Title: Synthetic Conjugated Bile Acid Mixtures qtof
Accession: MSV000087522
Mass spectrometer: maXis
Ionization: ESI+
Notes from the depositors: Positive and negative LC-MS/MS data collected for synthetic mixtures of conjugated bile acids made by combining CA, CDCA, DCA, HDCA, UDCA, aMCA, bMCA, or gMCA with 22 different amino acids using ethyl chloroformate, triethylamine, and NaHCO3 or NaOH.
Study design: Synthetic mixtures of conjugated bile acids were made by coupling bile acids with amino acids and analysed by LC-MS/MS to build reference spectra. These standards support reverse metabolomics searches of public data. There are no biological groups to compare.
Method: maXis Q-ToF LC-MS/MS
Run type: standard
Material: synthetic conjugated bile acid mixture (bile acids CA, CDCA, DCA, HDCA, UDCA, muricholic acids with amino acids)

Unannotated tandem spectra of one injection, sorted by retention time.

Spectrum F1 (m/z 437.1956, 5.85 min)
109.1044 -> 0.061; 116.0685 -> 0.047; 130.1680 -> 0.042; 174.1011 -> 0.055; 179.0739 -> 0.044; 201.0936 -> 0.064; 219.0223 -> 0.054; 225.0973 -> 0.039; 232.0434 -> 0.045; 232.0671 -> 0.045; 232.8432 -> 0.045; 252.8974 -> 0.047; 291.1985 -> 0.044; 303.1287 -> 0.049; 307.2458 -> 0.049; 337.2538 -> 0.064; 417.1986 -> 0.062; 437.1949 -> 1.000

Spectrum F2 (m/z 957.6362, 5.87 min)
115.0870 -> 0.114; 337.2552 -> 0.053; 355.2658 -> 0.103; 374.2791 -> 0.039; 469.3482 -> 0.125; 470.3442 -> 0.044; 485.3360 -> 0.031; 487.3558 -> 0.446; 488.3589 -> 0.169; 489.3605 -> 0.038; 495.3243 -> 0.026; 505.3650 -> 0.309; 506.3682 -> 0.085; 513.3356 -> 0.036; 523.3758 -> 1.000; 524.3793 -> 0.331; 525.3755 -> 0.056; 957.6244 -> 0.026

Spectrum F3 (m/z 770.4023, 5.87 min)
84.0785 -> 0.377; 146.0627 -> 0.213; 147.1179 -> 0.213; 150.0606 -> 0.444; 156.1020 -> 0.257; 159.0939 -> 0.304; 159.1203 -> 0.162; 173.0960 -> 0.306; 188.0739 -> 0.716; 205.0997 -> 1.000; 219.1355 -> 0.463; 337.2580 -> 0.471; 438.3376 -> 0.159; 509.3329 -> 0.250; 527.3485 -> 0.174; 559.3553 -> 0.355; 560.3503 -> 0.174; 574.3896 -> 0.162

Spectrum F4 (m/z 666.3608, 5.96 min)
116.0695 -> 0.010; 147.1197 -> 0.007; 175.1139 -> 0.006; 181.0504 -> 0.006; 197.0824 -> 0.007; 198.1137 -> 0.008; 231.1176 -> 0.007; 277.1240 -> 0.006; 337.2543 -> 0.007; 470.3232 -> 0.010; 471.3296 -> 0.006; 548.3358 -> 0.081; 549.3381 -> 0.039; 550.3423 -> 0.010; 620.3153 -> 0.010; 648.3562 -> 0.015; 664.3433 -> 0.007; 666.3604 -> 1.000

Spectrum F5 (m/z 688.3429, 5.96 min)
87.9803 -> 0.036; 187.0216 -> 0.048; 201.1685 -> 0.036; 228.0998 -> 0.041; 231.1138 -> 0.033; 238.9767 -> 0.035; 299.1059 -> 0.167; 361.0381 -> 0.035; 504.8263 -> 0.039; 506.3238 -> 0.050; 510.3152 -> 0.045; 583.3499 -> 0.036; 608.2343 -> 0.036; 642.3018 -> 0.245; 685.3585 -> 0.039; 685.4088 -> 0.138; 686.4075 -> 0.036; 688.3455 -> 1.000

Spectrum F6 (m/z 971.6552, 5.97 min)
152.0710 -> 0.089; 198.0803 -> 0.061; 319.2472 -> 0.055; 337.2526 -> 0.124; 355.2679 -> 0.089; 501.3708 -> 0.370; 502.3726 -> 0.133; 519.3819 -> 0.281; 520.3831 -> 0.109; 534.3212 -> 0.084; 537.3909 -> 1.000; 538.3942 -> 0.396; 539.3936 -> 0.078; 552.3301 -> 0.144; 688.3416 -> 0.046; 870.5602 -> 0.044; 888.5776 -> 0.051; 906.5862 -> 0.138

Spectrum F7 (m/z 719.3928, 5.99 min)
120.0800 -> 0.077; 154.0866 -> 0.146; 198.0745 -> 0.130; 267.1851 -> 0.082; 309.6746 -> 0.094; 327.1771 -> 0.072; 337.2546 -> 0.156; 510.3221 -> 0.144; 511.3246 -> 0.074; 520.0498 -> 0.077; 544.3061 -> 1.000; 545.3101 -> 0.343; 547.2527 -> 0.089; 559.2631 -> 0.079; 563.3153 -> 0.125; 600.3078 -> 0.077; 688.3456 -> 0.221; 719.3915 -> 0.906

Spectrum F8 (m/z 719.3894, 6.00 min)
83.0584 -> 0.057; 84.0781 -> 0.065; 172.0420 -> 0.088; 176.9267 -> 0.070; 231.1785 -> 0.070; 270.9795 -> 0.059; 413.2846 -> 0.077; 437.1237 -> 0.061; 512.3376 -> 0.068; 513.3417 -> 0.127; 526.3491 -> 0.140; 541.0569 -> 0.066; 544.3063 -> 1.000; 545.3104 -> 0.449; 547.3096 -> 0.075; 688.3427 -> 0.093; 716.4103 -> 0.084; 719.3884 -> 0.655

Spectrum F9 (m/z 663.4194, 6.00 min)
86.0934 -> 0.342; 116.0715 -> 0.833; 132.1041 -> 1.000; 177.1352 -> 0.281; 197.1358 -> 0.214; 198.1191 -> 0.219; 227.0834 -> 0.310; 337.2524 -> 0.661; 452.3253 -> 0.225; 468.3527 -> 0.488; 469.3506 -> 0.211; 470.3329 -> 0.713; 471.3406 -> 0.266; 486.3603 -> 0.281; 488.3343 -> 0.246; 548.3326 -> 0.383; 660.3673 -> 0.216; 661.3669 -> 0.444

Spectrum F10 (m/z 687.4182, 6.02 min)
90.9745 -> 0.053; 140.0706 -> 0.052; 161.1360 -> 0.053; 175.1517 -> 0.050; 228.1008 -> 0.050; 396.2530 -> 0.058; 510.3252 -> 0.220; 511.3239 -> 0.228; 512.3378 -> 0.294; 526.3538 -> 1.000; 527.3549 -> 0.278; 528.3661 -> 0.062; 544.3479 -> 0.075; 570.0108 -> 0.052; 627.9652 -> 0.052; 642.2900 -> 0.162; 685.4032 -> 0.213; 687.4194 -> 0.530

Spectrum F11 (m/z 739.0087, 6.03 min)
283.1552 -> 0.158; 337.2556 -> 0.297; 469.3402 -> 0.223; 487.3515 -> 0.546; 488.3531 -> 0.142; 501.3690 -> 1.000; 502.3750 -> 0.329; 503.3767 -> 0.107; 505.3641 -> 0.155; 519.3820 -> 0.387; 520.3850 -> 0.169; 523.3711 -> 0.167; 527.3463 -> 0.153; 529.8343 -> 0.107; 537.3884 -> 0.951; 538.3954 -> 0.253; 546.3564 -> 0.100; 681.3815 -> 0.104

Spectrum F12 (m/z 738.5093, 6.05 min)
115.0890 -> 0.164; 133.0981 -> 0.116; 207.1026 -> 0.132; 337.2566 -> 0.290; 483.3652 -> 0.218; 484.3654 -> 0.118; 487.3557 -> 0.527; 488.3530 -> 0.151; 488.3776 -> 0.170; 501.3717 -> 1.000; 502.3725 -> 0.418; 505.3690 -> 0.342; 513.3350 -> 0.218; 519.3771 -> 0.290; 523.3705 -> 0.439; 524.3814 -> 0.202; 537.3919 -> 0.855; 538.3951 -> 0.290

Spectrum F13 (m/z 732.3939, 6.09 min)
147.1183 -> 0.054; 166.0899 -> 0.066; 178.0508 -> 0.238; 206.0827 -> 0.142; 224.0958 -> 0.318; 225.1685 -> 0.065; 250.0760 -> 0.130; 252.1306 -> 0.077; 296.0734 -> 0.060; 296.1174 -> 1.000; 297.1191 -> 0.219; 319.2439 -> 0.077; 320.2484 -> 0.056; 324.1106 -> 0.111; 337.2519 -> 0.312; 338.2602 -> 0.053; 487.3595 -> 0.076; 495.3204 -> 0.063

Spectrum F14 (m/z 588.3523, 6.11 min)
150.0566 -> 0.045; 154.0856 -> 0.567; 162.1383 -> 0.055; 198.0763 -> 0.748; 199.0799 -> 0.135; 337.2483 -> 0.048; 394.2484 -> 0.053; 413.2671 -> 0.514; 414.2734 -> 0.093; 431.2773 -> 0.358; 432.2899 -> 0.096; 449.2880 -> 0.052; 454.2901 -> 0.071; 470.3360 -> 0.046; 526.3503 -> 0.758; 527.3516 -> 0.252; 586.3738 -> 0.722; 588.3470 -> 1.000

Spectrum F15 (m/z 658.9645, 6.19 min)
159.1197 -> 0.340; 233.1637 -> 0.428; 319.2463 -> 0.409; 320.2477 -> 0.226; 337.2559 -> 1.000; 338.2583 -> 0.342; 354.2832 -> 0.594; 355.2741 -> 0.404; 356.2693 -> 0.243; 372.2906 -> 0.692; 373.2968 -> 0.452; 409.8023 -> 0.308; 419.3068 -> 0.226; 465.3159 -> 0.667; 466.3184 -> 0.409; 483.3188 -> 0.903; 484.3249 -> 0.234; 587.4253 -> 0.239

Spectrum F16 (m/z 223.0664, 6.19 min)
140.9436 -> 0.126; 147.0803 -> 0.170; 155.0188 -> 0.136; 165.0430 -> 0.102; 169.0389 -> 0.286; 180.9872 -> 0.252; 191.0025 -> 0.820; 192.0032 -> 0.243; 194.9969 -> 0.126; 196.9805 -> 0.117; 207.0346 -> 0.626; 208.0359 -> 0.471; 209.0121 -> 1.000; 210.0190 -> 0.117; 221.1314 -> 0.146

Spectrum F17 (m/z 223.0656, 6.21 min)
135.0850 -> 0.138; 136.9431 -> 0.119; 138.9654 -> 0.105; 145.0973 -> 0.119; 151.0259 -> 0.133; 153.0269 -> 0.186; 176.9927 -> 0.205; 180.1032 -> 0.219; 191.0031 -> 1.000; 195.0008 -> 0.195; 195.1377 -> 0.105; 207.0346 -> 0.995; 208.0349 -> 0.205; 209.0156 -> 0.524; 210.0223 -> 0.176; 211.0100 -> 0.529; 214.9850 -> 0.105; 223.0660 -> 0.162

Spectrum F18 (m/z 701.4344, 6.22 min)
154.0851 -> 0.091; 198.0781 -> 0.045; 395.2727 -> 0.040; 526.2514 -> 0.030; 526.3498 -> 1.000; 527.3562 -> 0.262; 527.7042 -> 0.026; 528.3683 -> 0.044; 544.3596 -> 0.038; 545.3576 -> 0.036; 628.2601 -> 0.020; 701.4345 -> 0.616

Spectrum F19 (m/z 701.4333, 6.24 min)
154.0820 -> 0.118; 167.0563 -> 0.060; 175.1113 -> 0.053; 198.0797 -> 0.081; 245.2401 -> 0.063; 293.1971 -> 0.061; 356.2607 -> 0.055; 490.2751 -> 0.055; 518.3154 -> 0.075; 526.3525 -> 1.000; 527.3542 -> 0.517; 528.3605 -> 0.093; 529.3698 -> 0.063; 544.3586 -> 0.091; 588.3616 -> 0.073; 678.9752 -> 0.083; 698.5403 -> 0.061; 701.4335 -> 0.901

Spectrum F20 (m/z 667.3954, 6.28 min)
118.0672 -> 0.044; 132.0814 -> 0.047; 146.0614 -> 0.111; 159.0935 -> 0.186; 161.1339 -> 0.071; 173.1365 -> 0.051; 188.0729 -> 1.000; 189.0782 -> 0.117; 205.0983 -> 0.704; 206.1009 -> 0.138; 229.1638 -> 0.046; 287.1413 -> 0.046; 319.2434 -> 0.077; 337.2552 -> 0.183; 338.2567 -> 0.051; 541.3481 -> 0.044; 559.3540 -> 0.085; 560.3484 -> 0.050

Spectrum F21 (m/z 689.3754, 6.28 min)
128.9561 -> 0.056; 146.0620 -> 0.038; 202.1657 -> 0.034; 227.0813 -> 0.070; 228.0828 -> 0.046; 297.1311 -> 0.038; 316.0969 -> 0.040; 325.0957 -> 0.035; 325.2655 -> 0.043; 344.8665 -> 0.038; 347.6928 -> 0.043; 373.2873 -> 0.055; 490.3471 -> 0.045; 536.3399 -> 0.038; 599.3475 -> 1.000; 600.3527 -> 0.534; 601.3593 -> 0.109; 689.3814 -> 0.136

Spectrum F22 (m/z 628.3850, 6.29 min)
120.0807 -> 0.258; 139.0381 -> 0.103; 166.0885 -> 1.000; 175.1522 -> 0.090; 192.1019 -> 0.162; 201.1680 -> 0.095; 298.1748 -> 0.090; 300.1207 -> 0.095; 307.2243 -> 0.090; 319.2610 -> 0.085; 337.2083 -> 0.085; 337.2545 -> 0.245; 338.2691 -> 0.095; 338.9999 -> 0.093; 355.2721 -> 0.108; 425.1771 -> 0.085; 427.1702 -> 0.088; 521.2803 -> 0.085

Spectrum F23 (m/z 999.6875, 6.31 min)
84.0788 -> 0.503; 337.2549 -> 0.221; 438.3477 -> 0.219; 483.3602 -> 0.397; 501.3701 -> 0.779; 502.3745 -> 0.196; 519.3842 -> 0.250; 819.6017 -> 0.241; 837.6154 -> 0.503; 838.6195 -> 0.655; 855.6201 -> 1.000; 856.6249 -> 0.795; 873.6395 -> 0.793; 874.6359 -> 0.388; 875.6485 -> 0.259; 891.6434 -> 0.334; 909.6485 -> 0.408; 999.6967 -> 0.291

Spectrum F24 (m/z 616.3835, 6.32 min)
226.1108 -> 0.039; 228.1011 -> 0.028; 393.9727 -> 0.039; 394.2719 -> 0.024; 396.2664 -> 0.020; 412.2824 -> 0.021; 526.3516 -> 1.000; 527.3509 -> 0.386; 528.3583 -> 0.069; 540.0079 -> 0.061; 558.0199 -> 0.027; 616.3827 -> 0.131

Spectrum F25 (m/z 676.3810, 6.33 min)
84.0796 -> 0.064; 132.1017 -> 0.056; 135.0807 -> 0.074; 136.0520 -> 0.099; 182.0602 -> 0.122; 182.0942 -> 0.704; 199.1537 -> 0.064; 219.1366 -> 0.087; 228.1012 -> 1.000; 229.0958 -> 0.067; 251.1327 -> 0.056; 255.2131 -> 0.059; 272.0921 -> 0.137; 296.2467 -> 0.058; 337.2632 -> 0.071; 345.1992 -> 0.059; 583.3152 -> 0.248; 588.3054 -> 0.074

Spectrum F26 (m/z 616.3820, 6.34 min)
226.1072 -> 0.079; 269.9464 -> 0.020; 351.9587 -> 0.023; 393.9705 -> 0.049; 412.2833 -> 0.023; 413.2674 -> 0.039; 455.9794 -> 0.025; 476.0005 -> 0.040; 477.9892 -> 0.039; 508.3362 -> 0.024; 526.3535 -> 1.000; 527.3550 -> 0.392; 528.3555 -> 0.089; 540.0116 -> 0.054; 616.3784 -> 0.103

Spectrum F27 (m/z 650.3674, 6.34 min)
82.9438 -> 0.030; 113.0213 -> 0.021; 188.0704 -> 0.120; 395.2700 -> 0.031; 511.1673 -> 0.025; 542.3304 -> 0.023; 560.3340 -> 1.000; 561.3398 -> 0.391; 562.3556 -> 0.025; 648.3137 -> 0.029; 650.3661 -> 0.168

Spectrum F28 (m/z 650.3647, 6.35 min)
141.0941 -> 0.025; 166.0924 -> 0.046; 188.0682 -> 0.038; 189.0725 -> 0.023; 197.0590 -> 0.034; 209.1181 -> 0.024; 216.0414 -> 0.028; 310.9437 -> 0.032; 396.2610 -> 0.046; 477.1996 -> 0.026; 508.9726 -> 0.023; 560.3366 -> 1.000; 561.3383 -> 0.462; 562.3410 -> 0.111; 588.3010 -> 0.061; 647.3546 -> 0.023; 648.3167 -> 0.081; 650.3597 -> 0.099

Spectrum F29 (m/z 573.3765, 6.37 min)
84.0377 -> 0.028; 84.0805 -> 0.028; 122.0273 -> 0.051; 128.0736 -> 0.053; 132.1057 -> 0.062; 159.1138 -> 0.035; 173.1275 -> 0.072; 208.9856 -> 0.028; 215.0658 -> 0.029; 219.1337 -> 0.100; 228.1064 -> 0.060; 241.1611 -> 0.031; 248.0746 -> 0.028; 337.2547 -> 0.035; 355.2649 -> 0.030; 423.2435 -> 0.029; 525.2831 -> 0.045; 573.3773 -> 1.000

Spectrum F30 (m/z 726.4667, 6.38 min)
115.0864 -> 0.277; 319.2411 -> 0.195; 337.2541 -> 0.689; 338.2596 -> 0.222; 355.2664 -> 0.252; 458.2721 -> 0.512; 459.2760 -> 0.136; 469.3475 -> 0.231; 470.3330 -> 0.127; 476.2860 -> 0.565; 477.2909 -> 0.186; 487.3544 -> 1.000; 488.3584 -> 0.472; 505.3673 -> 0.492; 506.3775 -> 0.250; 513.3383 -> 0.147; 523.3740 -> 0.900; 524.3781 -> 0.308

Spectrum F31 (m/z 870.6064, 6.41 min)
90.0541 -> 0.507; 239.1862 -> 0.068; 264.1589 -> 0.085; 319.2448 -> 0.371; 337.2555 -> 0.802; 338.2579 -> 0.101; 355.2682 -> 0.411; 356.2697 -> 0.079; 373.2748 -> 0.159; 426.3015 -> 1.000; 427.3090 -> 0.314; 444.3165 -> 0.729; 445.3227 -> 0.214; 798.5590 -> 0.187; 799.5628 -> 0.082; 800.5712 -> 0.093; 816.5751 -> 0.160; 834.5831 -> 0.137

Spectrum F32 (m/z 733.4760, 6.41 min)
129.1025 -> 0.159; 337.2527 -> 1.000; 338.2587 -> 0.174; 355.2643 -> 0.322; 440.2637 -> 0.233; 458.2732 -> 0.440; 459.2741 -> 0.182; 476.2825 -> 0.601; 477.2810 -> 0.179; 501.3697 -> 0.611; 502.3745 -> 0.478; 519.3799 -> 0.386; 520.3742 -> 0.210; 528.3336 -> 0.223; 537.3894 -> 0.729; 538.3918 -> 0.289; 545.3607 -> 0.276; 546.3453 -> 0.205

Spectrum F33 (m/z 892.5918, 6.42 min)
131.0830 -> 0.050; 139.0328 -> 0.053; 172.9588 -> 0.053; 200.1221 -> 0.049; 209.1326 -> 0.049; 226.9549 -> 0.055; 294.1815 -> 0.046; 339.2584 -> 0.059; 355.2282 -> 0.049; 384.0275 -> 0.059; 406.8654 -> 0.046; 420.8859 -> 0.044; 445.3269 -> 0.055; 491.3486 -> 0.044; 495.2238 -> 0.059; 530.8566 -> 0.077; 831.4771 -> 0.050; 892.5908 -> 1.000

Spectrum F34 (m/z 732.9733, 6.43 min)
84.0781 -> 0.117; 122.0280 -> 0.171; 319.2353 -> 0.118; 337.2562 -> 0.634; 338.2654 -> 0.212; 355.2641 -> 0.194; 458.2766 -> 0.491; 459.2745 -> 0.102; 476.2861 -> 0.322; 477.2901 -> 0.115; 484.3553 -> 0.107; 501.3697 -> 1.000; 502.3773 -> 0.265; 519.3769 -> 0.432; 527.3467 -> 0.112; 537.3894 -> 0.643; 538.3955 -> 0.115; 546.3582 -> 0.117

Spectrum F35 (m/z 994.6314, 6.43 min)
110.0725 -> 0.127; 156.0793 -> 0.072; 162.0610 -> 0.029; 219.1367 -> 0.042; 225.1156 -> 0.027; 249.1851 -> 0.032; 496.3260 -> 0.032; 500.3487 -> 0.033; 510.3317 -> 0.127; 528.3488 -> 0.086; 529.3412 -> 0.035; 544.3348 -> 0.039; 546.3545 -> 1.000; 547.3566 -> 0.288; 548.3644 -> 0.048; 789.3906 -> 0.028; 990.5435 -> 0.034; 994.6283 -> 0.053

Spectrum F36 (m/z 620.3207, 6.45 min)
125.9917 -> 0.093; 204.9722 -> 0.057; 289.9449 -> 0.056; 290.9388 -> 0.063; 331.9563 -> 0.128; 351.9630 -> 0.088; 371.9711 -> 0.057; 393.9709 -> 0.205; 413.9778 -> 0.235; 415.9743 -> 0.107; 427.2884 -> 0.061; 455.9857 -> 0.118; 476.0004 -> 0.209; 477.9911 -> 0.451; 478.9838 -> 0.057; 540.0070 -> 1.000; 541.0128 -> 0.165; 558.0167 -> 0.378

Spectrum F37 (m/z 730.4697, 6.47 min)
84.0813 -> 0.032; 122.0263 -> 0.038; 163.1150 -> 0.020; 199.1507 -> 0.022; 203.1457 -> 0.020; 219.1769 -> 1.000; 220.1809 -> 0.109; 337.2554 -> 0.056; 338.2643 -> 0.022; 355.2650 -> 0.036; 458.2708 -> 0.047; 459.2832 -> 0.043; 476.2861 -> 0.128; 477.2893 -> 0.021

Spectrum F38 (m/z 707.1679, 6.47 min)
128.9523 -> 0.087; 130.0502 -> 0.087; 180.9221 -> 0.123; 216.1370 -> 0.097; 225.1673 -> 0.079; 227.0342 -> 0.094; 241.1182 -> 0.105; 285.1062 -> 0.131; 307.1631 -> 0.100; 315.1177 -> 0.105; 351.1783 -> 0.076; 469.3069 -> 0.094; 643.4119 -> 0.108; 650.3604 -> 0.092; 703.7896 -> 0.087; 705.1973 -> 0.265; 705.3863 -> 0.081; 707.1705 -> 1.000

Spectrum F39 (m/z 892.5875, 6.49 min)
132.0998 -> 0.034; 145.0992 -> 0.033; 269.1950 -> 0.058; 293.2492 -> 0.038; 303.1088 -> 0.033; 323.1846 -> 0.035; 373.2744 -> 0.053; 388.2795 -> 0.032; 452.3172 -> 0.056; 470.3388 -> 0.052; 488.3409 -> 0.034; 649.9677 -> 0.032; 835.5757 -> 0.037; 840.5862 -> 0.032; 844.5922 -> 0.038; 890.5065 -> 0.032; 890.5577 -> 0.038; 892.5864 -> 1.000

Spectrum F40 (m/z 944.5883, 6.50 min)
122.0267 -> 0.173; 159.1184 -> 0.105; 175.1485 -> 0.095; 319.2429 -> 0.130; 337.2550 -> 1.000; 338.2620 -> 0.360; 355.2700 -> 0.234; 356.2628 -> 0.089; 430.2739 -> 0.126; 458.2795 -> 0.519; 459.2827 -> 0.240; 476.2828 -> 0.669; 477.2856 -> 0.224; 494.2831 -> 0.125; 812.5236 -> 0.180; 813.5332 -> 0.107; 830.5333 -> 0.198; 891.5546 -> 0.091

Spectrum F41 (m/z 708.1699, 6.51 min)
135.1185 -> 0.112; 148.1216 -> 0.132; 161.1262 -> 0.106; 193.0861 -> 0.106; 208.1397 -> 0.112; 265.8699 -> 0.122; 340.2887 -> 0.129; 349.0327 -> 0.115; 362.1132 -> 0.112; 423.7760 -> 0.106; 444.8205 -> 0.106; 457.7632 -> 0.125; 595.2949 -> 0.145; 639.3544 -> 0.125; 653.2094 -> 0.195; 705.1974 -> 0.280; 706.1806 -> 0.333; 708.1654 -> 1.000

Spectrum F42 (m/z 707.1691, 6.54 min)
82.9427 -> 0.087; 115.0885 -> 0.089; 161.1307 -> 0.163; 226.0364 -> 0.092; 235.0959 -> 0.087; 286.1425 -> 0.087; 307.2342 -> 0.106; 323.9790 -> 0.103; 338.2578 -> 0.125; 355.2655 -> 0.331; 361.1411 -> 0.098; 365.1398 -> 0.130; 430.0942 -> 0.117; 476.2685 -> 0.119; 518.2946 -> 0.092; 617.0817 -> 0.092; 705.1899 -> 0.480; 707.1687 -> 1.000

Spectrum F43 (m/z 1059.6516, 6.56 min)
122.0284 -> 0.208; 319.2451 -> 0.112; 337.2553 -> 0.979; 338.2615 -> 0.320; 355.2660 -> 0.265; 430.2773 -> 0.082; 440.2681 -> 0.098; 458.2751 -> 1.000; 459.2763 -> 0.325; 460.2830 -> 0.088; 476.2850 -> 0.716; 477.2862 -> 0.154; 812.5246 -> 0.454; 813.5269 -> 0.147; 830.5378 -> 0.439; 831.5439 -> 0.163; 848.5446 -> 0.358; 849.5387 -> 0.098

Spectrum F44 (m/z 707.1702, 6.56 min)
82.9429 -> 0.038; 128.9522 -> 0.038; 145.1011 -> 0.063; 151.9848 -> 0.036; 195.1403 -> 0.036; 198.0849 -> 0.053; 249.9913 -> 0.039; 294.1883 -> 0.034; 319.2413 -> 0.039; 355.0733 -> 0.051; 357.0698 -> 0.070; 420.3220 -> 0.045; 466.4761 -> 0.036; 526.3516 -> 0.036; 704.4505 -> 0.035; 705.1865 -> 0.124; 705.4214 -> 0.034; 707.1690 -> 1.000

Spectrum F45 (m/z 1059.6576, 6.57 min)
122.0272 -> 0.154; 319.2424 -> 0.262; 335.2434 -> 0.096; 337.2552 -> 1.000; 338.2597 -> 0.205; 355.2653 -> 0.292; 440.2726 -> 0.111; 458.2742 -> 0.833; 459.2752 -> 0.248; 476.2847 -> 0.708; 477.2849 -> 0.184; 812.5259 -> 0.438; 813.5306 -> 0.216; 830.5329 -> 0.453; 831.5414 -> 0.305; 832.5381 -> 0.115; 848.5399 -> 0.149; 849.5469 -> 0.091

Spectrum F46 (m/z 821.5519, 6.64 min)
83.0598 -> 0.016; 98.9834 -> 0.011; 159.1190 -> 0.011; 160.1239 -> 0.015; 184.0753 -> 0.014; 185.0767 -> 0.010; 223.1495 -> 0.010; 226.0451 -> 0.010; 244.1805 -> 0.011; 284.8408 -> 0.010; 353.2348 -> 0.010; 355.0674 -> 0.012; 355.2661 -> 0.016; 499.1644 -> 0.011; 549.3500 -> 0.011; 818.5259 -> 0.010; 819.5378 -> 0.038; 821.5537 -> 1.000

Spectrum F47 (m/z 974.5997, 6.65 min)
122.0278 -> 0.215; 319.2442 -> 0.192; 335.2427 -> 0.130; 337.2562 -> 1.000; 338.2604 -> 0.374; 355.2644 -> 0.261; 430.2831 -> 0.144; 458.2764 -> 0.925; 459.2786 -> 0.250; 460.2842 -> 0.180; 476.2830 -> 0.615; 477.2875 -> 0.134; 478.2984 -> 0.163; 812.5175 -> 0.301; 813.5391 -> 0.121; 830.5374 -> 0.171; 831.5359 -> 0.184; 848.5522 -> 0.135

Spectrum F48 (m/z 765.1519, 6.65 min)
76.0730 -> 0.030; 82.9427 -> 0.032; 137.0616 -> 0.033; 223.0696 -> 0.069; 224.0701 -> 0.038; 225.0478 -> 0.033; 225.0649 -> 0.037; 287.0121 -> 0.032; 355.0702 -> 0.059; 356.0767 -> 0.045; 356.2652 -> 0.033; 357.0720 -> 0.146; 372.7952 -> 0.034; 463.1404 -> 0.032; 761.5843 -> 0.039; 762.5806 -> 0.046; 763.2612 -> 0.038; 765.1503 -> 1.000

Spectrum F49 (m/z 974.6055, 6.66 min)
76.0219 -> 0.120; 122.0284 -> 0.170; 194.0506 -> 0.242; 319.2436 -> 0.265; 337.2555 -> 1.000; 338.2591 -> 0.409; 355.2642 -> 0.430; 356.2670 -> 0.156; 430.2812 -> 0.122; 458.2743 -> 0.769; 459.2743 -> 0.282; 476.2817 -> 0.638; 477.2864 -> 0.167; 530.3006 -> 0.188; 548.3099 -> 0.140; 812.5316 -> 0.216; 830.5370 -> 0.221; 970.6351 -> 0.172

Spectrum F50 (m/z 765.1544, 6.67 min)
159.1161 -> 0.041; 223.0645 -> 0.045; 225.0477 -> 0.034; 281.0561 -> 0.090; 282.0550 -> 0.033; 299.0657 -> 0.119; 300.0679 -> 0.032; 320.2433 -> 0.041; 355.0670 -> 0.118; 355.2689 -> 0.127; 356.0753 -> 0.097; 356.2727 -> 0.040; 357.0720 -> 0.141; 357.2704 -> 0.042; 429.0901 -> 0.037; 449.1833 -> 0.027; 709.1573 -> 0.042; 765.1575 -> 1.000

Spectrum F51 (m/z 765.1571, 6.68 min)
149.0465 -> 0.048; 159.1178 -> 0.062; 173.1353 -> 0.057; 215.1777 -> 0.048; 255.2121 -> 0.061; 287.0085 -> 0.048; 299.0644 -> 0.073; 300.0630 -> 0.046; 301.0611 -> 0.060; 319.2446 -> 0.057; 337.2524 -> 0.148; 338.2619 -> 0.066; 343.2679 -> 0.060; 355.0749 -> 0.062; 355.2645 -> 0.635; 356.2678 -> 0.104; 373.2760 -> 0.177; 765.1550 -> 1.000

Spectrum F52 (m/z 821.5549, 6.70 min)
184.0759 -> 0.024; 213.0533 -> 0.010; 242.8493 -> 0.010; 280.9916 -> 0.010; 295.1555 -> 0.010; 300.0665 -> 0.014; 356.2607 -> 0.021; 357.2747 -> 0.009; 393.3244 -> 0.010; 401.0077 -> 0.014; 413.2730 -> 0.023; 416.0360 -> 0.009; 431.2829 -> 0.018; 432.2815 -> 0.013; 463.3308 -> 0.009; 737.5876 -> 0.023; 819.5287 -> 0.028; 821.5505 -> 1.000

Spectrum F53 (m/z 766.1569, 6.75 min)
223.0658 -> 0.061; 225.0648 -> 0.036; 226.0474 -> 0.035; 247.1696 -> 0.033; 287.0109 -> 0.032; 299.0609 -> 0.028; 301.0620 -> 0.102; 337.2601 -> 0.048; 355.0735 -> 0.027; 355.2668 -> 0.135; 356.0682 -> 0.030; 357.0750 -> 0.080; 358.0755 -> 0.051; 359.0302 -> 0.033; 372.0986 -> 0.028; 373.2749 -> 0.051; 391.2851 -> 0.025; 766.1557 -> 1.000

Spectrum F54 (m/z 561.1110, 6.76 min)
179.1023 -> 0.079; 189.1584 -> 0.079; 234.0732 -> 0.089; 243.1287 -> 0.079; 248.2453 -> 0.086; 250.1724 -> 0.094; 265.1549 -> 0.097; 279.0840 -> 0.105; 317.1585 -> 0.099; 321.1668 -> 0.081; 346.8908 -> 0.092; 377.2077 -> 0.154; 514.3105 -> 0.081; 557.4409 -> 0.084; 558.4789 -> 0.092; 559.3865 -> 0.115; 559.4871 -> 0.084; 561.1092 -> 1.000

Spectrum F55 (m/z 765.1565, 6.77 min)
223.0668 -> 0.058; 224.0639 -> 0.017; 225.0584 -> 0.037; 226.0487 -> 0.022; 283.0581 -> 0.024; 285.0130 -> 0.049; 297.0841 -> 0.021; 299.0638 -> 0.038; 300.0648 -> 0.068; 301.0627 -> 0.063; 355.0747 -> 0.101; 355.2737 -> 0.018; 356.0758 -> 0.068; 357.0710 -> 0.055; 358.0720 -> 0.018; 361.0373 -> 0.017; 372.0995 -> 0.019; 765.1565 -> 1.000

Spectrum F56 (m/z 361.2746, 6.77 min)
88.0703 -> 0.064; 90.9712 -> 0.103; 91.0281 -> 0.125; 120.0802 -> 0.071; 141.0574 -> 0.078; 150.0624 -> 0.098; 155.0923 -> 0.081; 158.9654 -> 0.066; 164.0380 -> 0.064; 176.1022 -> 0.068; 186.8934 -> 0.090; 201.0918 -> 0.306; 219.1788 -> 0.149; 229.1689 -> 0.061; 242.1036 -> 0.073; 255.8726 -> 0.078; 268.9959 -> 0.093; 361.2729 -> 1.000

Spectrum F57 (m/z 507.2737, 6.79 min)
83.0581 -> 0.091; 110.0324 -> 0.085; 133.0869 -> 0.091; 134.1039 -> 0.085; 138.9634 -> 0.091; 140.9843 -> 0.127; 151.0703 -> 0.099; 177.0679 -> 0.083; 184.8880 -> 0.130; 196.1386 -> 0.083; 267.1219 -> 0.080; 278.2176 -> 0.110; 291.2036 -> 0.083; 309.2069 -> 0.094; 319.1965 -> 0.107; 367.2466 -> 0.091; 451.3117 -> 0.091; 507.2755 -> 1.000

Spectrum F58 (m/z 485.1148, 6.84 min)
196.0583 -> 0.048; 199.1486 -> 0.048; 203.1436 -> 0.075; 210.0813 -> 0.050; 225.0458 -> 0.044; 251.1270 -> 0.050; 253.0509 -> 0.047; 256.2630 -> 0.058; 263.1317 -> 0.050; 273.1442 -> 0.044; 300.0627 -> 0.042; 301.0774 -> 0.055; 336.1455 -> 0.042; 358.0655 -> 0.045; 387.3105 -> 0.045; 403.3367 -> 0.059; 482.2606 -> 0.047; 485.1103 -> 1.000

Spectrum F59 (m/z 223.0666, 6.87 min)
77.0361 -> 0.193; 80.9439 -> 0.222; 91.0514 -> 0.385; 102.9491 -> 0.348; 121.0646 -> 0.222; 130.9446 -> 0.200; 137.0364 -> 0.200; 140.9540 -> 0.244; 152.0301 -> 0.222; 178.1354 -> 0.200; 189.0276 -> 0.222; 191.0016 -> 0.393; 193.0138 -> 0.244; 207.0327 -> 0.941; 209.0137 -> 1.000; 209.0527 -> 0.281; 211.0086 -> 0.281; 221.1796 -> 0.200

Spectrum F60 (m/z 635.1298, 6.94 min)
82.9457 -> 0.056; 133.9955 -> 0.055; 247.0569 -> 0.058; 277.1436 -> 0.043; 283.2685 -> 0.059; 289.1470 -> 0.048; 305.1411 -> 0.055; 377.2480 -> 0.042; 394.9743 -> 0.053; 406.2846 -> 0.044; 419.0271 -> 0.059; 433.3279 -> 0.044; 502.3659 -> 0.050; 595.1732 -> 0.043; 632.1707 -> 0.052; 633.4221 -> 0.101; 633.5969 -> 0.058; 635.1330 -> 1.000

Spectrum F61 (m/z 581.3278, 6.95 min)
91.0538 -> 0.040; 135.1163 -> 0.050; 201.1320 -> 0.041; 237.1675 -> 0.045; 287.0272 -> 0.056; 290.1781 -> 0.038; 323.2657 -> 0.043; 335.2997 -> 0.039; 342.9996 -> 0.045; 363.2489 -> 0.046; 423.2700 -> 0.045; 461.2962 -> 0.050; 507.2619 -> 0.108; 508.2741 -> 0.048; 521.3099 -> 0.180; 579.2915 -> 1.000; 579.5018 -> 0.044; 581.3203 -> 0.245

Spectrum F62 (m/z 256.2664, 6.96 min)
88.0739 -> 0.361; 102.0887 -> 0.068; 109.1002 -> 0.091; 114.1040 -> 0.109; 119.0833 -> 0.063; 130.1219 -> 0.061; 133.1057 -> 0.091; 144.1374 -> 0.068; 172.1226 -> 0.056; 173.0945 -> 0.083; 186.1913 -> 0.099; 213.1457 -> 0.051; 214.2139 -> 0.088; 256.2632 -> 1.000

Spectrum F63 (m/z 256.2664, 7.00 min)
81.0679 -> 0.025; 83.0483 -> 0.015; 83.0837 -> 0.016; 86.0934 -> 0.009; 88.0741 -> 0.183; 89.0784 -> 0.024; 95.0873 -> 0.014; 97.1034 -> 0.022; 102.0911 -> 0.107; 103.0971 -> 0.015; 107.0908 -> 0.014; 116.1068 -> 0.065; 125.0990 -> 0.009; 130.1249 -> 0.020; 131.1289 -> 0.015; 147.1190 -> 0.009; 172.1754 -> 0.012; 256.2661 -> 1.000

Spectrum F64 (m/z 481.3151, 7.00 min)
101.0633 -> 0.099; 184.8889 -> 0.085; 193.0871 -> 0.066; 217.9337 -> 0.066; 247.0904 -> 0.101; 295.1566 -> 0.068; 303.1495 -> 0.070; 313.2253 -> 0.095; 321.2520 -> 0.153; 322.2542 -> 0.087; 357.1502 -> 0.091; 365.2689 -> 0.184; 419.2910 -> 0.136; 421.2936 -> 1.000; 422.2966 -> 0.239; 453.9545 -> 0.074; 479.3132 -> 0.163; 481.3102 -> 0.676
